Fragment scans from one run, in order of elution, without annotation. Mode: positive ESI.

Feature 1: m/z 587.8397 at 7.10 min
strong (>30%): 102.0663 124.0797 133.0852 146.0934 155.0986 177.1124 221.1384
medium (5-30%): 117.0899 166.0902 168.1070 199.1252 210.1163 243.1515 265.1648

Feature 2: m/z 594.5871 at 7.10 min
strong (>30%): 102.0662 124.0797 133.0851 146.0931 155.0982 177.1122 221.1384
medium (5-30%): 144.0763 166.0901 168.1069 188.1035 199.1246 210.1162 265.1646

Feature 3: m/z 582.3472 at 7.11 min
strong (>30%): 102.0658 124.0799 133.0853 155.0990 177.1119 221.1375
medium (5-30%): 131.0691 144.0769 146.0922 166.0905 168.1060 188.1030 199.1250 265.1638

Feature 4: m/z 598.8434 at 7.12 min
strong (>30%): 102.0661 124.0796 133.0851 146.0932 155.0984 177.1122 221.1382
medium (5-30%): 144.0763 166.0899 168.1071 188.1032 199.1250 243.1514 265.1646

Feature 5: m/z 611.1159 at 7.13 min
strong (>30%): 102.0663 124.0796 133.0851 146.0930 155.0983 177.1121 199.1250 221.1385
medium (5-30%): 144.0760 168.1065 188.1035 243.1516 265.1643 309.1913

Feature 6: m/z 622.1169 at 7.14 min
strong (>30%): 102.0663 124.0798 133.0852 155.0984 177.1122 221.1384
medium (5-30%): 144.0765 146.0930 166.0899 168.1067 188.1030 199.1254 243.1514 265.1646

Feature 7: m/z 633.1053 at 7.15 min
strong (>30%): 102.0663 124.0797 133.0852 146.0931 155.0986 177.1121 221.1385
medium (5-30%): 144.0763 166.0903 168.1069 199.1251 243.1514 265.1649 633.1050

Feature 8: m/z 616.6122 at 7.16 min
strong (>30%): 102.0664 124.0799 133.0851 146.0929 177.1120 221.1387
medium (5-30%): 144.0764 155.0984 166.0900 168.1064 188.1029 199.1255 210.1162 243.1512

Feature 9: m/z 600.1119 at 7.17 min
strong (>30%): 102.0661 124.0795 133.0847 146.0933 155.0988 177.1119 221.1389
medium (5-30%): 117.0901 144.0754 168.1061 188.1036 199.1245 243.1509 265.1642

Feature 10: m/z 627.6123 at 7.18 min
strong (>30%): 102.0663 124.0798 133.0854 146.0933 177.1123 221.1376
medium (5-30%): 144.0762 155.0987 166.0901 188.1033 199.1250 210.1161 243.1520 265.1652

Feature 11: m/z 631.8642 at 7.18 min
strong (>30%): 102.0663 124.0797 133.0851 146.0933 155.0983 177.1122 221.1385
medium (5-30%): 144.0758 166.0896 168.1072 190.1198 199.1253 243.1508 265.1646

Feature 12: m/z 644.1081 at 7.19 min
strong (>30%): 102.0664 124.0796 133.0852 146.0931 155.0987 177.1121 221.1385
medium (5-30%): 144.0764 166.0899 168.1071 188.1036 199.1250 243.1508 265.1640

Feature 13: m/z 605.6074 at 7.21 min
strong (>30%): 102.0663 124.0796 133.0851 177.1121 221.1380
medium (5-30%): 117.0898 144.0764 146.0942 155.0982 166.0888 168.1069 188.1033 199.1249 232.1290

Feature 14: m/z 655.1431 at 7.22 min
strong (>30%): 102.0663 124.0798 133.0852 155.0984 177.1122 221.1382
medium (5-30%): 117.0896 146.0931 166.0904 168.1068 190.1203 199.1251 243.1512 265.1644

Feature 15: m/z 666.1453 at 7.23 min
strong (>30%): 102.0663 124.0796 133.0852 146.0932 155.0983 177.1120 221.1383
medium (5-30%): 144.0761 168.1068 188.1033 190.1198 199.1252 243.1516 265.1647

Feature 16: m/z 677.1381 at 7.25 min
strong (>30%): 102.0663 124.0796 133.0852 177.1122 221.1387
medium (5-30%): 144.0761 146.0929 155.0983 166.0894 168.1066 188.1028 199.1252 243.1513 265.1648

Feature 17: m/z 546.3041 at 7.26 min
strong (>30%): 102.0663 124.0797 133.0851 146.0929 155.0984 177.1122 221.1385
medium (5-30%): 144.0763 166.0902 168.1067 188.1030 199.1255 243.1518 265.1646

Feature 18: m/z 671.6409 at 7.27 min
strong (>30%): 102.0663 124.0792 133.0851 155.0988 177.1123 221.1382
medium (5-30%): 144.0767 146.0933 166.0898 168.1072 199.1246 227.1274 243.1510 265.1641

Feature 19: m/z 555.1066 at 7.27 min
strong (>30%): 102.0663 124.0798 133.0852 146.0932 155.0984 177.1122
medium (5-30%): 144.0763 166.0902 168.1068 188.1027 199.1254 221.1386 243.1514 265.1642

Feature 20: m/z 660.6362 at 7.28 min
strong (>30%): 102.0657 124.0795 133.0852 177.1118 221.1384
medium (5-30%): 144.0752 146.0928 155.0980 166.0902 168.1070 188.1031 199.1256 210.1174 265.1638

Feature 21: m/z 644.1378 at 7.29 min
strong (>30%): 102.0664 124.0794 133.0848 146.0924 177.1127
medium (5-30%): 144.0764 155.0970 166.0897 168.1068 199.1234 210.1164 221.1386 232.1297 265.1650

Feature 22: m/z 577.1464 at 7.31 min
strong (>30%): 102.0663 124.0797 133.0850 146.0933 155.0983 177.1122 221.1381
medium (5-30%): 144.0763 166.0899 168.1068 188.1031 199.1247 243.1509 265.1646

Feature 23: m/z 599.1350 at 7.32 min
strong (>30%): 102.0662 124.0797 133.0851 144.0758 146.0929 166.0898 177.1119
medium (5-30%): 155.0986 168.1068 188.1033 199.1255 210.1163 221.1385 599.1335

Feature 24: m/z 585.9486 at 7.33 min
strong (>30%): 102.0662 124.0798 133.0851 146.0930 155.0984 177.1122 221.1384
medium (5-30%): 144.0760 166.0900 168.1066 190.1199 199.1249 243.1512 265.1646

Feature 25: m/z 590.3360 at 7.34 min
strong (>30%): 102.0662 124.0797 133.0851 146.0930 155.0984 177.1120 221.1382
medium (5-30%): 144.0761 166.0900 168.1066 188.1029 199.1251 243.1511 265.1638

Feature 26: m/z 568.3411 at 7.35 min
strong (>30%): 102.0664 124.0797 133.0851 146.0933 155.0986 177.1119 221.1384
medium (5-30%): 144.0760 166.0901 168.1069 199.1247 265.1634 565.9803 566.3134

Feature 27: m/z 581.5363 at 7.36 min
strong (>30%): 102.0662 124.0799 133.0852 146.0932 155.0990 177.1120 221.1384
medium (5-30%): 144.0768 166.0898 168.1071 188.1030 199.1249 243.1512 265.1642

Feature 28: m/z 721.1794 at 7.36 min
strong (>30%): 102.0660 124.0799 133.0854 146.0930 155.0984 177.1120 199.1258 221.1378
medium (5-30%): 144.0761 166.0894 188.1033 190.1217 232.1304 265.1648

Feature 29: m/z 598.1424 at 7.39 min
strong (>30%): 102.0664 124.0800 133.0852 146.0930 155.0985 177.1122 221.1385
medium (5-30%): 144.0761 166.0900 168.1068 188.1036 199.1255 595.3306 595.6656

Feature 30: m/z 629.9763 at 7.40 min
strong (>30%): 102.0662 124.0799 133.0852 146.0930 155.0985 177.1122 221.1383
medium (5-30%): 144.0764 166.0901 168.1071 188.1030 199.1252 243.1518 265.1645

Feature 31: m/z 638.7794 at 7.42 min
strong (>30%): 102.0661 124.0796 133.0851 146.0930 155.0983 177.1121 221.1385
medium (5-30%): 144.0762 166.0898 168.1068 188.1029 199.1249 243.1512 265.1645

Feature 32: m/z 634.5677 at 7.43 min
strong (>30%): 102.0660 124.0799 133.0851 146.0932 155.0984 177.1120
medium (5-30%): 144.0760 166.0902 168.1066 188.1030 199.1251 221.1385 243.1511 265.1645

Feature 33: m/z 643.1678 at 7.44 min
strong (>30%): 102.0663 124.0798 133.0852 146.0929 155.0984 177.1121 221.1379
medium (5-30%): 144.0761 166.0899 168.1067 188.1031 199.1248 243.1511 265.1642

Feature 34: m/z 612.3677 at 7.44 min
strong (>30%): 102.0664 124.0799 133.0854 155.0985 177.1124 221.1385
medium (5-30%): 144.0759 146.0932 166.0898 168.1073 188.1028 199.1248 243.1505 265.1637

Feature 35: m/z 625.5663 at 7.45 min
strong (>30%): 102.0662 124.0798 133.0852 146.0932 155.0982 177.1121 221.1380
medium (5-30%): 144.0765 166.0898 168.1068 188.1034 199.1249 243.1512 265.1639

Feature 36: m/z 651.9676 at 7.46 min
strong (>30%): 102.0662 124.0798 133.0850 146.0931 155.0983 177.1120 221.1384
medium (5-30%): 117.0897 166.0899 168.1068 188.1028 199.1253 243.1510 265.1635

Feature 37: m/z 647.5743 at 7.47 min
strong (>30%): 102.0663 124.0797 133.0850 146.0932 177.1120 221.1389
medium (5-30%): 144.0766 155.0983 166.0900 168.1069 188.1029 199.1254 243.1511 265.1646

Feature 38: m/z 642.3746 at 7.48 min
strong (>30%): 102.0663 124.0795 133.0852 146.0930 155.0983 177.1123 221.1381
medium (5-30%): 144.0761 166.0901 168.1069 188.1031 199.1252 243.1508 265.1648

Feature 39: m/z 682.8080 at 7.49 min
strong (>30%): 102.0662 124.0796 133.0851 146.0930 177.1119 221.1382
medium (5-30%): 144.0760 155.0985 166.0900 168.1067 188.1031 199.1246 243.1511 265.1645

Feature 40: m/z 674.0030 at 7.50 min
strong (>30%): 102.0663 124.0799 133.0851 155.0983 177.1121 221.1389
medium (5-30%): 144.0757 146.0925 166.0903 168.1063 188.1037 199.1256 243.1512 265.1648

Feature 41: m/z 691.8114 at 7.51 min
strong (>30%): 102.0660 124.0796 133.0852 146.0929 177.1122
medium (5-30%): 117.0896 144.0758 155.0987 166.0900 168.1070 188.1036 199.1255 221.1382 265.1645

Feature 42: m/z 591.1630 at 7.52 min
strong (>30%): 102.0662 124.0797 133.0851 146.0930 155.0985 177.1122
medium (5-30%): 144.0763 166.0897 168.1069 188.1032 199.1248 221.1380 243.1510 265.1642

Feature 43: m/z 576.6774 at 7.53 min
strong (>30%): 102.0660 124.0798 133.0853 146.0930 177.1121 221.1384
medium (5-30%): 144.0759 155.0986 166.0902 168.1073 188.1034 199.1252 243.1510 265.1650

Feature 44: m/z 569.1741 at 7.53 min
strong (>30%): 102.0664 124.0798 133.0852 146.0933 177.1118
medium (5-30%): 144.0766 155.0982 166.0902 168.1069 188.1029 199.1253 210.1167 221.1382 243.1506

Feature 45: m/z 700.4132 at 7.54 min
strong (>30%): 102.0660 124.0792 133.0849 146.0932 177.1123 221.1386
medium (5-30%): 144.0761 155.0986 166.0899 168.1067 188.1033 199.1246 210.1167 243.1519

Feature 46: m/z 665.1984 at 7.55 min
strong (>30%): 102.0664 124.0799 133.0852 146.0929 177.1122
medium (5-30%): 155.0981 166.0894 168.1072 190.1196 199.1259 210.1167 221.1386 243.1523 265.1654

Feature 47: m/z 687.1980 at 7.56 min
strong (>30%): 124.0794 133.0852 177.1125
medium (5-30%): 102.0665 117.0896 146.0926 155.0983 166.0902 168.1070 188.1027 199.1247 221.1383 243.1503 265.1654

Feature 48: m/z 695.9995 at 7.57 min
strong (>30%): 102.0664 124.0798 133.0852 146.0935 155.0983 177.1124 221.1390
medium (5-30%): 166.0895 168.1069 190.1205 199.1253 210.1171 243.1502 265.1638

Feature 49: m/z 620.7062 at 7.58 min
strong (>30%): 102.0662 124.0797 133.0853 146.0930 155.0987 177.1120 221.1383
medium (5-30%): 144.0763 166.0902 168.1071 188.1030 199.1253 243.1509 265.1646

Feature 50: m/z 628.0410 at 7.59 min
strong (>30%): 102.0661 124.0797 133.0852 146.0932 177.1120
medium (5-30%): 144.0764 155.0982 166.0903 168.1070 188.1028 199.1250 221.1389 243.1516 265.1653

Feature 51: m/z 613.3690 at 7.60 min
strong (>30%): 102.0662 124.0797 133.0851 146.0933 155.0983 177.1122
medium (5-30%): 144.0765 166.0899 168.1066 188.1030 199.1254 221.1382 243.1517 265.1643

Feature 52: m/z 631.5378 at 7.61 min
strong (>30%): 102.0662 124.0797 133.0852 146.0932 155.0985 177.1122 221.1382
medium (5-30%): 117.0898 166.0897 168.1068 190.1198 199.1247 243.1510 265.1643

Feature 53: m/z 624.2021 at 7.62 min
strong (>30%): 102.0664 124.0799 133.0853 146.0930 177.1120
medium (5-30%): 111.0712 117.0898 131.0704 144.0762 155.0986 166.0904 168.1071 188.1035 221.1384

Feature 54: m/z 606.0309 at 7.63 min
strong (>30%): 102.0664 124.0799 133.0852 177.1113
medium (5-30%): 117.0899 131.0696 144.0763 146.0926 155.0983 166.0900 168.1063 188.1030 221.1373
weak (<5%): 199.1244

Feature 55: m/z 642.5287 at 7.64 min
strong (>30%): 102.0663 124.0796 133.0850 146.0930 177.1121
medium (5-30%): 144.0762 155.0986 166.0903 168.1064 188.1023 199.1250 221.1382 243.1520 265.1639

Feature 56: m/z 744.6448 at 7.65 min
strong (>30%): 102.0662 124.0796 133.0853 146.0935 177.1120
medium (5-30%): 111.0722 117.0905 131.0702 144.0762 155.0986 166.0896 168.1078 188.1029 210.1156

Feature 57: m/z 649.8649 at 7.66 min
strong (>30%): 102.0661 124.0799 133.0852 146.0931 155.0982 177.1120 221.1384
medium (5-30%): 117.0898 144.0765 166.0902 168.1064 188.1030 199.1258 265.1650

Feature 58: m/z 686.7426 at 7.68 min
strong (>30%): 102.0663 124.0798 133.0851 177.1119
medium (5-30%): 117.0903 131.0691 144.0764 146.0930 155.0982 166.0902 168.1065 188.1027 199.1252 221.1380

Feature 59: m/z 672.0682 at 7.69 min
strong (>30%): 102.0664 124.0800 133.0853 177.1123
medium (5-30%): 131.0692 144.0762 146.0929 155.0986 166.0894 168.1075 188.1013 190.1197 210.1153 221.1380

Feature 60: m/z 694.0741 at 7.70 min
strong (>30%): 102.0661 124.0798 133.0852 177.1125
medium (5-30%): 117.0900 131.0697 144.0762 146.0934 155.0988 166.0896 168.1061 188.1036 210.1169 221.1382

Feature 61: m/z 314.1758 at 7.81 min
strong (>30%): 150.0548 169.0426 296.1658
medium (5-30%): 106.0636 133.0280 134.0601 144.0437 145.0884 151.0380 159.1041 170.0445 269.1063 297.1678 314.1761

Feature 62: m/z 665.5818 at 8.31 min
strong (>30%): 102.0662 124.0799 133.0854 177.1123
medium (5-30%): 99.0791 117.0899 131.0690 144.0768 146.0928 155.0989 166.0904 168.1071 188.1037 221.1371

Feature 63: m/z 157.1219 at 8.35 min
strong (>30%): 106.9920 113.9641 115.0531 116.9762 144.0817
medium (5-30%): 100.9423 105.0050 116.0555 117.0557 118.0398 128.0601 129.0973 130.0637 143.0729

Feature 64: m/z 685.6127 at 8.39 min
strong (>30%): 102.0663 124.0801 133.0849 177.1121
medium (5-30%): 99.0792 117.0901 144.0760 146.0931 155.0988 166.0905 188.1033 210.1171 221.1392 232.1304

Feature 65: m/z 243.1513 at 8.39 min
strong (>30%): 105.0685
medium (5-30%): 103.0529 106.0718
weak (<5%): 95.0462 98.0595 105.0442 120.0797 122.0951 123.0982 131.0011 154.0749 188.0794 198.1476 241.1201

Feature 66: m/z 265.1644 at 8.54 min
strong (>30%): 97.9673 105.0699 128.0623 129.0683 156.0792 183.0926 261.1378 262.1404
medium (5-30%): 113.9613 116.9833 124.0086 133.0071 206.9382 235.0479

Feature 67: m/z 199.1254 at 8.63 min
strong (>30%): 97.9906 98.0589 106.9903 116.9747 123.0408 128.9489 137.0721 152.1102 154.0740 155.0735 169.1361 197.1273
medium (5-30%): 114.9701 128.9741

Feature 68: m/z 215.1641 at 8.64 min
strong (>30%): 98.0581 103.0524 105.0679 154.0727
medium (5-30%): 99.0620 102.0451 110.9513 115.0536 129.0464 138.0501 154.0931 159.0296 191.0889 211.1641

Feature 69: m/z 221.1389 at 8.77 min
strong (>30%): 105.0687
medium (5-30%): 95.0460 105.0437 106.0722 107.0492 120.0071 135.0428 165.0394 165.0532 184.9716 204.0444 211.0784
weak (<5%): 135.9644 218.1293

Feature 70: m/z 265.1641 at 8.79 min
strong (>30%): 97.9674 105.0680 183.0912 184.0960
medium (5-30%): 95.0838 104.0070 116.9849 128.0654 131.9732 146.0581 152.0153 155.0714 168.0654 262.1449

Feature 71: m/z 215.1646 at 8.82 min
strong (>30%): 98.0586 103.0534 105.0691
medium (5-30%): 97.0630 100.9401 101.9399 115.9616 117.0685 118.0257 122.0953 146.0341 154.0943 155.0762 196.2080

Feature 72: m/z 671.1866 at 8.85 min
strong (>30%): 102.0663 124.0798 133.0851 146.0930 177.1122
medium (5-30%): 99.0791 117.0896 144.0764 155.0984 166.0899 168.1072 188.1034 190.1209 221.1382

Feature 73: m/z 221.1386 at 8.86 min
strong (>30%): 105.0686 121.0639
medium (5-30%): 103.0535 114.9469 116.1065 134.0118 134.9283 144.0401 156.9734 160.1124 161.0810 165.0703 177.0541 178.0499

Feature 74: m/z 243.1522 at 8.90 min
strong (>30%): 105.0687
medium (5-30%): 103.0532 106.0718 120.0791 203.9937
weak (<5%): 98.0600 122.0945 128.0499 129.0438 154.0725 160.0217 168.0672 218.0106 229.9960

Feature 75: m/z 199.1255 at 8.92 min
strong (>30%): 98.0591 100.0744 106.9915 116.9741 128.9485 154.0716
medium (5-30%): 95.0468 105.0427 112.9552 114.9563 130.9657 140.9642 141.1355 160.0379

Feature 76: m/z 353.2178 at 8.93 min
strong (>30%): 187.0301 281.0987 282.1039 310.0983 311.1017
medium (5-30%): 105.0359 105.0672 185.0045 204.0898 284.0827 290.1032 306.1560 310.1750 328.1107

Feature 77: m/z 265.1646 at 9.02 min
strong (>30%): 98.9746 105.0693 107.0834 135.0806 156.0790 183.0927 261.1357
medium (5-30%): 95.0854 97.9692 105.0005 114.0311 128.0601 129.0648 155.0732

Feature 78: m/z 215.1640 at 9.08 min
strong (>30%): 105.0688
medium (5-30%): 97.0650 98.0581 109.0765 109.0986 114.0916 115.0955 122.0832 129.0461 137.0056 139.1303 146.0221 151.0448 212.1454

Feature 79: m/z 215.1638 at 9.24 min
strong (>30%): 98.0575 105.0688
medium (5-30%): 101.9484 104.9231 115.0231 130.0678 131.0868 133.9285 138.1262 139.0724 140.1404 154.0730 182.0094 211.1458

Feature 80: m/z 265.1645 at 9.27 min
strong (>30%): 105.0691 129.0673 183.0913 184.0942 261.1376
medium (5-30%): 107.0838 113.9604 130.0712 131.0005 140.9958 155.0783 156.0809 168.0694 262.1426

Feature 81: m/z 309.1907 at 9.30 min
strong (>30%): 294.2794
medium (5-30%): 106.0723 111.0415 131.0011 132.0592 144.0422 160.0238 164.0793 164.8717 191.9274 195.0079 274.0807 280.0688 292.2654

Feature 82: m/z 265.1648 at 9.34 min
strong (>30%): 97.9672 105.0690 128.0579 129.0681 155.0723 156.0796 183.0930 261.1396
medium (5-30%): 99.9680 104.0072 124.0095 154.0643 184.0907 262.1419

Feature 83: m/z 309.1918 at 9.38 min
strong (>30%): 105.0676 135.0793 294.2784
medium (5-30%): 117.0656 123.0798 131.0001 131.0455 141.0000 142.0209 144.0111 149.0171 165.0202 215.0363 295.2816

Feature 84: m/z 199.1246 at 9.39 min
strong (>30%): 106.9912 116.9751 124.1118 154.0722
medium (5-30%): 100.0735 105.0649 115.0522 117.0654 117.9314 124.9646 143.0700 153.0644 169.1340 197.1300

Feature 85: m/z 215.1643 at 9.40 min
strong (>30%): 103.0525 105.0691
medium (5-30%): 98.0586 104.9290 111.0428 115.0577 131.0033 144.0829 148.9533 150.9688 154.0713 157.9933 212.1468 213.1439

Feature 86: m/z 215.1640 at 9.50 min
strong (>30%): 105.0688
medium (5-30%): 98.0586 101.9473 117.0656 129.9402 133.0229 133.9651 144.0449 146.0975 156.0727 167.0636 170.0618 172.0986 201.1027

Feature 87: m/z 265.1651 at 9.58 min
strong (>30%): 105.0696 156.0787 183.0921 184.0957 262.1420
medium (5-30%): 97.9695 107.0835 108.0868 124.0142 129.0697 141.0026 144.0424 168.0665 261.1403

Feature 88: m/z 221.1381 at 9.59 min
strong (>30%): 105.0684
medium (5-30%): 96.9363 97.0559 107.0844 114.9571 117.9601 119.0471 120.9534 133.0133 149.0435 174.9871 191.0018 207.0323 208.0321

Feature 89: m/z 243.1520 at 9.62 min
strong (>30%): 105.0686
medium (5-30%): 103.0529 106.0729
weak (<5%): 95.0478 98.0583 104.0572 107.0804 120.0778 122.0960 131.0013 131.0453 138.9627 154.0731 240.0996

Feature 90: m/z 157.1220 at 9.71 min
strong (>30%): 128.0484 143.0709 144.0796
medium (5-30%): 96.9876 99.0974 106.9899 115.0523 115.9626 116.9744 117.0556 117.0699 128.0628 131.0722 145.0628

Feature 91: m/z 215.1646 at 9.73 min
strong (>30%): 105.0678
medium (5-30%): 95.0833 98.0603 103.0531 118.9662 121.0366 126.0093 131.9273 132.0795 141.1461 147.9903 148.9462 154.0730 211.1429

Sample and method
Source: Photorhabdus or Xenorhabdus
Instrument: impact
Preparation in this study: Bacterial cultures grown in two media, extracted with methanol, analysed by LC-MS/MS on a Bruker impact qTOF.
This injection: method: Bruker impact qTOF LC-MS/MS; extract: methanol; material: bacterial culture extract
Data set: PhotoXeno Thai screen
Tags: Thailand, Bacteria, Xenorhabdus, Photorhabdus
